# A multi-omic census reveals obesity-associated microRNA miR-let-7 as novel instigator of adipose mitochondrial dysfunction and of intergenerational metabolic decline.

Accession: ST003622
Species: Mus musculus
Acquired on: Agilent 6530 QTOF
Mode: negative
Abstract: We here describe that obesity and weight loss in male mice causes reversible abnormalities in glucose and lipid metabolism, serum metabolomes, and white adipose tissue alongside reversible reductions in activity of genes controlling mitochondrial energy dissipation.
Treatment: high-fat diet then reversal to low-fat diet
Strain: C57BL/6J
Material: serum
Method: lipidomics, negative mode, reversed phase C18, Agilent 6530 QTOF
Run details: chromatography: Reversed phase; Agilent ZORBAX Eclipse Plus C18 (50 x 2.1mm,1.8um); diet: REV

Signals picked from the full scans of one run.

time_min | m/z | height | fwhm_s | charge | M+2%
4.45 | 121.032 | 1.8e3 | 55 | - | -
4.46 | 822.591 | 3.4e3 | 5 | 1 | -
4.46 | 735.565 | 2.1e3 | 4 | - | -
4.47 | 874.582 | 2.0e3 | 7 | 1 | -
4.47 | 791.021 | 1.2e3 | 22 | - | -
4.47 | 892.549 | 1.2e3 | 6 | 1 | -
4.47 | 417.036 | 1.1e3 | 29 | - | -
4.49 | 203.031 | 1.3e3 | 22 | - | -
4.49 | 397.337 | 1.1e3 | 8 | - | -
4.50 | 712.919 | 1.8e3 | 4 | 2 | -
4.50 | 358.999 | 1.4e3 | 6 | - | -
4.51 | 545.015 | 3.0e3 | 80 | 1 | -
4.51 | 225.006 | 1.9e3 | 8 | - | -
4.51 | 209.004 | 1.7e3 | 17 | - | -
4.52 | 870.548 | 2.4e3 | 7 | - | -
4.52 | 373.011 | 2.1e3 | 25 | - | -
4.52 | 869.552 | 1.5e3 | 8 | - | -
4.52 | 239.095 | 3.2e3 | 7 | - | -
4.52 | 696.539 | 1.9e3 | 8 | - | -
4.52 | 195.086 | 1.2e3 | 4 | - | -
4.53 | 101.006 | 1.8e3 | 4 | - | -
4.53 | 756.561 | 1.7e3 | 8 | 1 | -
4.53 | 219.007 | 1.2e3 | 3 | - | -
4.54 | 239.098 | 3.3e3 | 17 | - | -
4.54 | 291.009 | 2.5e3 | 27 | - | -
4.54 | 337.232 | 2.1e3 | 9 | - | -
4.54 | 335.035 | 1.6e3 | 27 | - | -
4.54 | 253.035 | 1.4e3 | 6 | - | -
4.54 | 285.182 | 1.3e3 | 19 | - | -
4.54 | 543.441 | 1.3e3 | 7 | - | -
4.54 | 105.018 | 1.1e3 | 31 | - | -
4.55 | 400.146 | 3.1e3 | 42 | - | -
4.55 | 422.137 | 2.2e3 | 8 | - | -
4.55 | 181.071 | 1.9e3 | 33 | - | -
4.55 | 419.312 | 1.8e3 | 5 | 1 | -
4.55 | 283.037 | 1.7e3 | 14 | - | -
4.55 | 234.976 | 1.4e3 | 6 | - | -
4.55 | 363.252 | 1.1e3 | 13 | - | -
4.56 | 1089.593 | 1.9e3 | 5 | 1 | -
4.56 | 419.316 | 1.4e3 | 5 | - | -
4.56 | 1171.591 | 1.2e3 | 5 | - | -
4.56 | 1165.579 | 1.2e3 | 5 | 1 | -
4.57 | 1007.589 | 3.5e3 | 5 | 1 | 26
4.57 | 873.548 | 2.1e3 | 8 | - | -
4.57 | 1001.573 | 2.1e3 | 5 | 1 | 27
4.57 | 150.999 | 1.3e3 | 6 | - | -
4.57 | 839.569 | 1.3e3 | 6 | 1 | -
4.57 | 411.347 | 1.3e3 | 28 | - | -
4.57 | 819.541 | 1.3e3 | 5 | 1 | -
4.57 | 765.569 | 1.1e3 | 3 | - | -
4.57 | 737.535 | 2.9e3 | 5 | 1 | 56
4.57 | 197.050 | 2.2e3 | 83 | - | -
4.57 | 725.926 | 2.0e3 | 5 | - | -
4.57 | 1083.575 | 1.9e3 | 5 | 1 | -
4.57 | 375.179 | 1.8e3 | 6 | - | -
4.57 | 269.091 | 1.6e3 | 22 | - | -
4.57 | 1464.142 | 1.3e3 | 3 | 1 | -
4.57 | 821.581 | 1.3e3 | 4 | - | -
4.58 | 89.025 | 3.1e3 | 12 | - | -
4.58 | 821.568 | 1.3e3 | 4 | - | -
4.58 | 726.437 | 1.2e3 | 2 | - | -
4.59 | 179.057 | 2.1e3 | 7 | - | -
4.59 | 401.138 | 2.0e3 | 15 | - | -
4.59 | 555.440 | 1.9e3 | 25 | - | -
4.59 | 475.211 | 1.7e3 | 41 | - | -
4.59 | 1330.065 | 1.6e3 | 4 | 1 | 48
4.59 | 1025.553 | 1.4e3 | 2 | - | -
4.60 | 791.514 | 2.6e3 | 3 | - | -
4.60 | 684.540 | 2.4e3 | 3 | 1 | -
4.60 | 449.154 | 1.2e3 | 5 | - | -
4.61 | 744.563 | 2.8e3 | 3 | 1 | -
4.61 | 862.870 | 1.8e3 | 3 | - | -
4.61 | 155.005 | 1.7e3 | 4 | - | -
4.61 | 558.460 | 1.4e3 | 15 | - | -
4.62 | 798.537 | 2.1e3 | 4 | 1 | -
4.62 | 1588.116 | 1.7e3 | 5 | 1 | 72
4.62 | 774.554 | 1.7e3 | 2 | - | -
4.62 | 997.563 | 1.5e3 | 12 | - | -
4.62 | 1256.005 | 1.2e3 | 3 | 1 | 66
4.62 | 720.520 | 1.3e3 | 5 | - | -
4.63 | 481.391 | 1.5e3 | 6 | - | -
4.64 | 983.522 | 2.5e3 | 7 | - | -
4.64 | 1044.542 | 2.4e3 | 8 | 1 | -
4.64 | 1132.561 | 2.0e3 | 11 | - | -
4.64 | 599.466 | 1.2e3 | 8 | - | -
4.65 | 985.494 | 1.2e3 | 3 | 1 | -
4.67 | 984.520 | 1.2e3 | 4 | - | -
4.67 | 1065.522 | 3.6e3 | 9 | 1 | -
4.67 | 1021.529 | 1.6e3 | 8 | 1 | -
4.67 | 779.560 | 1.3e3 | 7 | 1 | -
4.68 | 830.560 | 3.5e3 | 8 | 1 | 19
4.68 | 1213.562 | 1.2e3 | 9 | - | -
4.69 | 454.119 | 2.1e3 | 13 | - | -
4.69 | 712.520 | 1.1e3 | 3 | - | -
4.70 | 1131.558 | 3.5e3 | 10 | - | -
4.70 | 764.545 | 2.9e3 | 7 | 1 | -
4.70 | 777.550 | 2.5e3 | 8 | 1 | -
4.70 | 1147.525 | 2.4e3 | 9 | 1 | -
4.70 | 874.554 | 2.1e3 | 11 | 1 | -
4.70 | 806.593 | 1.8e3 | 5 | - | -
4.71 | 777.557 | 2.1e3 | 10 | 1 | -
4.71 | 217.122 | 1.7e3 | 7 | - | -
4.71 | 810.532 | 1.2e3 | 5 | - | -
4.71 | 254.221 | 1.2e3 | 21 | - | -
4.71 | 653.513 | 3.6e3 | 5 | 1 | -
4.71 | 717.567 | 3.1e3 | 8 | - | -
4.71 | 711.517 | 2.2e3 | 8 | - | -
4.71 | 888.142 | 1.3e3 | 2 | - | -
4.73 | 367.357 | 1.3e3 | 7 | - | -
4.74 | 978.571 | 2.2e3 | 9 | 1 | -
4.74 | 579.405 | 1.2e3 | 6 | - | -
4.75 | 944.562 | 2.9e3 | 9 | 1 | 28
4.75 | 718.548 | 2.4e3 | 7 | - | -
4.76 | 796.556 | 2.8e3 | 8 | - | -
4.76 | 499.172 | 2.1e3 | 21 | - | -
4.76 | 130.945 | 1.6e3 | 8 | - | -
4.77 | 294.180 | 3.6e3 | 10 | - | -
4.77 | 430.157 | 3.0e3 | 12 | - | -
4.77 | 769.547 | 2.5e3 | 8 | - | -
4.77 | 215.037 | 1.6e3 | 5 | - | -
4.77 | 655.524 | 1.5e3 | 9 | - | -
4.77 | 581.447 | 1.4e3 | 5 | - | -
4.77 | 741.530 | 1.2e3 | 10 | - | -
4.77 | 843.572 | 1.2e3 | 3 | - | -
4.77 | 386.132 | 1.1e3 | 8 | - | -
4.77 | 858.578 | 1.1e3 | 3 | - | -
4.78 | 212.093 | 1.9e3 | 4 | - | -
4.78 | 797.553 | 1.8e3 | 5 | - | -
4.78 | 169.014 | 1.8e3 | 9 | - | -
4.78 | 1478.871 | 1.6e3 | 6 | 1 | -
4.78 | 569.456 | 1.5e3 | 7 | - | -
4.78 | 747.559 | 1.4e3 | 5 | - | -
4.78 | 221.073 | 1.3e3 | 7 | - | -
4.78 | 253.143 | 1.3e3 | 6 | - | -
4.78 | 493.365 | 1.2e3 | 4 | - | -
4.78 | 397.334 | 1.2e3 | 16 | - | -
4.78 | 745.554 | 1.2e3 | 10 | - | -
4.79 | 374.993 | 3.4e3 | 8 | - | -
4.79 | 373.203 | 3.2e3 | 7 | - | -
4.79 | 135.031 | 2.7e3 | 8 | - | -
4.79 | 365.033 | 2.5e3 | 7 | - | -
4.79 | 746.575 | 2.3e3 | 5 | - | -
4.79 | 856.562 | 2.1e3 | 2 | - | -
4.79 | 210.038 | 2.0e3 | 7 | - | -
4.79 | 485.278 | 1.8e3 | 4 | - | -
4.79 | 837.555 | 1.7e3 | 5 | - | -
4.79 | 792.542 | 1.7e3 | 5 | 1 | -
4.79 | 913.716 | 1.6e3 | 6 | - | -
4.79 | 269.131 | 1.4e3 | 6 | - | -
4.79 | 857.551 | 1.4e3 | 6 | - | -
4.79 | 363.145 | 1.4e3 | 7 | - | -
4.79 | 329.016 | 1.3e3 | 7 | - | -
4.79 | 321.006 | 1.3e3 | 7 | - | -
4.79 | 393.169 | 1.2e3 | 6 | - | -
4.79 | 481.175 | 1.2e3 | 6 | - | -
4.79 | 211.077 | 1.2e3 | 2 | - | -
4.79 | 858.566 | 1.1e3 | 4 | - | -
4.80 | 441.253 | 3.1e3 | 7 | 1 | -
4.80 | 373.011 | 3.0e3 | 8 | - | -
4.80 | 456.996 | 3.0e3 | 8 | - | -
4.80 | 160.061 | 2.8e3 | 8 | - | -
4.80 | 855.540 | 2.8e3 | 5 | - | -
4.80 | 359.187 | 2.7e3 | 7 | - | -
4.80 | 365.264 | 2.7e3 | 7 | - | -
4.80 | 139.009 | 2.4e3 | 5 | - | -
4.80 | 551.032 | 2.4e3 | 7 | - | -
4.80 | 335.222 | 2.4e3 | 5 | - | -
4.80 | 381.231 | 2.2e3 | 8 | - | -
4.80 | 186.040 | 2.2e3 | 5 | - | -
4.80 | 539.374 | 2.1e3 | 4 | - | -
4.80 | 817.560 | 1.9e3 | 13 | - | -
4.80 | 101.934 | 1.8e3 | 9 | - | -
4.80 | 359.004 | 1.7e3 | 6 | - | -
4.80 | 221.004 | 1.6e3 | 11 | - | -
4.80 | 529.300 | 1.6e3 | 5 | - | -
4.80 | 447.036 | 1.6e3 | 8 | 3 | -
4.80 | 285.012 | 1.5e3 | 4 | - | -
4.80 | 993.588 | 1.5e3 | 3 | 1 | -
4.80 | 875.567 | 1.5e3 | 21 | 1 | -
4.80 | 533.382 | 1.4e3 | 6 | - | -
4.80 | 200.057 | 1.4e3 | 10 | - | -
4.80 | 379.118 | 1.4e3 | 3 | - | -
4.80 | 407.313 | 1.4e3 | 4 | - | -
4.80 | 545.408 | 1.4e3 | 8 | - | -
4.80 | 307.205 | 1.3e3 | 6 | - | -
4.80 | 740.531 | 1.3e3 | 11 | - | -
4.80 | 464.138 | 1.3e3 | 6 | - | -
4.80 | 261.061 | 1.3e3 | 7 | - | -
4.80 | 481.168 | 1.3e3 | 5 | - | -
4.80 | 219.006 | 1.3e3 | 13 | - | -
4.80 | 186.114 | 1.1e3 | 8 | - | -
4.81 | 449.151 | 3.5e3 | 8 | 1 | -
4.81 | 423.133 | 3.4e3 | 5 | - | -
4.81 | 335.035 | 3.3e3 | 6 | - | -
4.81 | 225.005 | 3.3e3 | 18 | - | -
4.81 | 151.000 | 3.0e3 | 10 | - | -
4.81 | 176.057 | 2.9e3 | 6 | - | -
4.81 | 128.035 | 2.7e3 | 6 | - | -
4.81 | 378.103 | 2.5e3 | 5 | - | -
4.81 | 139.006 | 2.5e3 | 8 | - | -
